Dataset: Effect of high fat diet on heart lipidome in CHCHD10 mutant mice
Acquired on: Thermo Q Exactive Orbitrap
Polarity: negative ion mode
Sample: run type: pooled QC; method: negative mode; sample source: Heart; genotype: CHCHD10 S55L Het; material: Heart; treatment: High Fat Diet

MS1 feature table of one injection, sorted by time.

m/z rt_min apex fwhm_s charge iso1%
910.6554 20.28 6.3e5 11 - -
1216.7762 20.28 3.4e5 21 - -
632.8863 20.28 1.8e5 12 - -
1518.2101 20.28 1.5e5 8 - -
1544.2197 20.28 1.4e5 17 - -
838.6326 20.28 1.4e5 9 1 86
833.5739 20.28 1.2e5 8 - -
896.6387 20.28 9.1e4 11 - -
1225.7061 20.28 8.5e4 8 - -
231.9316 20.31 5.7e5 32 - -
757.6188 20.31 4.5e5 9 1 30
634.8812 20.31 3.5e5 14 1 43
868.6079 20.31 3.3e5 11 1 60
807.6166 20.31 3.2e5 6 1 57
852.6556 20.31 3.1e5 9 1 55
297.1529 20.31 3.1e5 12 1 21
869.6819 20.31 2.9e5 9 1 41
1235.7466 20.31 2.6e5 25 1 81
602.8912 20.31 2.3e5 12 1 44
265.1478 20.31 1.9e5 11 - -
633.8851 20.31 1.9e5 11 - -
312.1721 20.31 1.7e5 11 - -
593.3721 20.31 1.6e5 8 2 41
340.2029 20.31 1.6e5 14 - -
953.6216 20.31 1.6e5 9 - -
896.5789 20.31 1.5e5 6 - -
933.5402 20.31 1.5e5 6 - -
968.5829 20.31 8.9e4 24 - -
600.8972 20.31 8.8e4 14 - -
755.5800 20.33 3.7e5 11 1 24
835.6368 20.33 2.3e5 8 1 46
842.6296 20.33 1.2e5 14 - -
606.3803 20.33 9.8e4 9 - -
767.5788 20.33 9.7e4 14 - -
872.6400 20.36 4.3e5 15 1 59
808.5870 20.36 4.2e5 9 1 54
826.6419 20.36 3.3e5 13 1 48
1551.2283 20.36 1.8e5 9 1 123
1550.1480 20.36 1.4e5 11 - -
1575.2318 20.36 1.0e5 9 1 137
1277.8468 20.36 9.3e4 12 - -
1582.1567 20.38 6.2e5 8 1 87
778.6507 20.38 3.7e5 10 - -
887.5543 20.38 2.8e5 14 1 59
894.6609 20.38 2.4e5 13 1 65
778.6359 20.38 2.3e5 7 - -
1566.1823 20.38 2.0e5 13 1 71
1574.1486 20.38 1.6e5 8 1 65
876.5481 20.38 1.5e5 11 - -
1572.1324 20.38 1.3e5 9 1 23
965.6602 20.38 1.1e5 6 1 65
886.5478 20.38 1.1e5 23 - -
926.5086 20.38 9.5e4 11 - -
1558.1574 20.41 6.4e5 9 1 100
911.6518 20.41 5.1e5 25 1 58
841.5720 20.41 4.0e5 13 - -
740.5607 20.41 3.1e5 13 1 50
1577.2340 20.41 2.7e5 9 1 101
862.5383 20.41 2.4e5 10 - -
908.5332 20.41 1.7e5 10 1 50
783.6352 20.41 1.7e5 10 1 45
878.5006 20.41 1.3e5 9 - -
1580.1391 20.41 1.1e5 9 1 143
965.5088 20.41 1.0e5 6 - -
860.5972 20.41 1.0e5 12 1 59
1546.1195 20.41 9.5e4 14 1 88
1590.1843 20.41 8.8e4 11 1 95
863.5540 20.44 4.7e5 13 1 48
914.5511 20.44 3.3e5 14 1 57
1239.7809 20.44 2.0e5 19 1 75
938.5507 20.44 1.5e5 14 - -
837.5426 20.44 1.5e5 32 - -
932.5378 20.44 1.0e5 14 - -
862.6568 20.44 9.1e4 10 - -
868.6444 20.46 5.6e5 11 1 57
1368.1180 20.46 2.6e5 8 1 82
820.6261 20.46 9.8e4 8 - -
1344.1188 20.48 5.4e5 8 1 114
890.7268 20.48 1.9e5 9 - -
736.5660 20.48 1.5e5 8 1 50
982.5402 20.48 1.2e5 12 - -
934.6547 20.48 1.1e5 8 1 66
709.4580 20.50 1.8e5 8 1 44
876.7154 20.50 1.8e5 8 1 86
1310.0972 20.50 1.1e5 8 1 73
939.5550 20.50 1.0e5 13 - -
740.4178 20.50 1.0e5 9 - -
736.4195 20.50 9.4e4 6 - -
775.5855 20.50 8.2e4 18 - -
751.6209 20.52 3.7e5 9 1 37
742.4174 20.52 1.5e5 9 1 47
904.7445 20.52 1.3e5 9 1 54
931.5398 20.52 1.1e5 11 - -
692.4488 20.52 1.0e5 9 - -
689.4016 20.52 9.9e4 7 - -
739.4187 20.52 9.8e4 6 - -
858.7186 20.52 9.3e4 9 - -
1016.7260 20.55 5.9e5 10 1 78
1346.1293 20.55 3.1e5 12 1 63
790.5757 20.55 2.1e5 8 1 47
862.5573 20.55 1.1e5 7 - -
979.6368 20.55 9.4e4 12 - -
762.6032 20.56 4.4e5 9 1 42
595.5426 20.56 3.5e5 10 1 42
916.5670 20.56 2.6e5 8 1 54
843.5895 20.56 2.3e5 8 1 38
1321.3294 20.56 2.0e5 8 1 113
712.5659 20.56 1.8e5 9 1 42
652.5450 20.56 1.5e5 9 - -
870.6554 20.56 1.5e5 16 1 50
1201.7668 20.56 1.3e5 13 - -
795.3964 20.56 1.1e5 5 - -
788.6168 20.56 1.0e5 16 1 69
594.5473 20.56 9.9e4 5 - -
894.6213 20.56 9.7e4 10 1 61
829.5327 20.56 8.8e4 8 - -
793.3952 20.56 8.6e4 5 - -
662.5735 20.59 6.7e5 14 1 52
872.5788 20.59 4.5e5 11 1 44
679.5634 20.59 4.5e5 11 1 33
865.5706 20.59 3.5e5 9 1 58
1372.1459 20.59 1.9e5 10 1 61
889.5717 20.59 1.3e5 9 - -
1562.1797 20.59 1.1e5 8 - -
984.5533 20.59 1.1e5 9 - -
735.4746 20.59 9.2e4 6 - -
732.5540 20.60 1.2e5 8 - -
636.5133 20.60 1.0e5 7 - -
733.5606 20.60 9.8e4 9 - -
822.6035 20.63 7.4e5 9 1 57
590.5501 20.63 6.5e5 11 1 34
928.6270 20.63 4.6e5 13 1 48
885.5496 20.63 2.8e5 6 1 65
746.5134 20.63 1.8e5 24 - -
777.6375 20.63 1.6e5 10 1 74
826.5598 20.63 1.5e5 7 1 52
944.7047 20.63 1.1e5 9 - -
762.5074 20.63 1.0e5 10 - -
1058.6982 20.63 8.8e4 6 - -
996.6153 20.63 8.6e4 8 - -
271.0458 20.63 8.3e4 32 - -
993.6506 20.66 3.3e5 12 1 52
877.6288 20.66 2.6e5 13 1 59
943.6551 20.66 1.5e5 11 - -
695.5469 20.66 9.8e4 7 - -
872.6843 20.68 5.8e5 11 1 56
705.5794 20.68 4.8e5 11 1 55
851.6136 20.68 2.3e5 14 1 75
692.3403 20.68 2.1e5 9 - -
936.6698 20.68 2.1e5 10 1 60
770.5326 20.68 2.0e5 9 - -
678.5603 20.68 1.8e5 11 - -
1370.1316 20.68 1.8e5 11 1 91
771.5364 20.68 1.6e5 9 1 42
774.5813 20.68 1.6e5 9 - -
1558.1552 20.68 1.4e5 9 - -
1320.1188 20.68 1.2e5 11 - -
1383.8730 20.71 9.3e5 11 1 79
1591.2521 20.71 7.8e5 8 1 76
1541.2369 20.71 5.4e5 9 1 101
214.4215 20.71 2.0e5 9 - -
871.6247 20.71 1.7e5 16 - -
971.6535 20.71 1.7e5 12 - -
1508.1432 20.71 1.4e5 8 1 91
998.7534 20.71 1.3e5 9 - -
689.0059 20.71 1.1e5 38 - -
889.6676 20.71 8.3e4 17 - -
796.5480 20.74 5.9e5 12 1 50
857.5894 20.74 4.5e5 11 - -
902.6099 20.74 2.9e5 11 - -
942.6491 20.74 2.8e5 12 - -
857.7447 20.74 2.6e5 11 - -
909.6446 20.74 2.0e5 12 - -
987.6352 20.74 1.9e5 12 1 70
819.6609 20.74 1.5e5 12 - -
824.5971 20.74 1.2e5 8 - -
214.6724 20.74 9.4e4 9 - -
785.5891 20.74 8.3e4 18 - -
910.6552 20.76 4.1e5 9 - -
863.6873 20.76 4.1e5 11 1 54
941.6358 20.76 2.4e5 12 - -
790.5978 20.76 1.0e5 11 - -
846.6676 20.79 9.5e5 10 1 22
814.6416 20.79 4.7e5 8 1 39
1565.2356 20.79 3.7e5 7 1 109
1515.2231 20.79 3.6e5 9 1 92
870.6223 20.79 3.5e5 12 - -
750.5811 20.79 1.5e5 11 1 55
851.6570 20.79 1.2e5 20 - -
294.1789 20.79 1.1e5 11 - -
883.6286 20.81 3.0e5 14 1 47
207.9175 20.81 2.4e5 10 - -
832.7696 20.81 1.2e5 7 - -
831.0282 20.81 1.2e5 9 - -
208.1683 20.81 1.1e5 9 - -
800.6631 20.81 1.0e5 14 - -
961.6190 20.84 2.4e5 12 1 61
883.6912 20.84 2.3e5 11 1 57
784.5838 20.84 1.2e5 7 - -
309.1707 20.84 1.2e5 10 - -
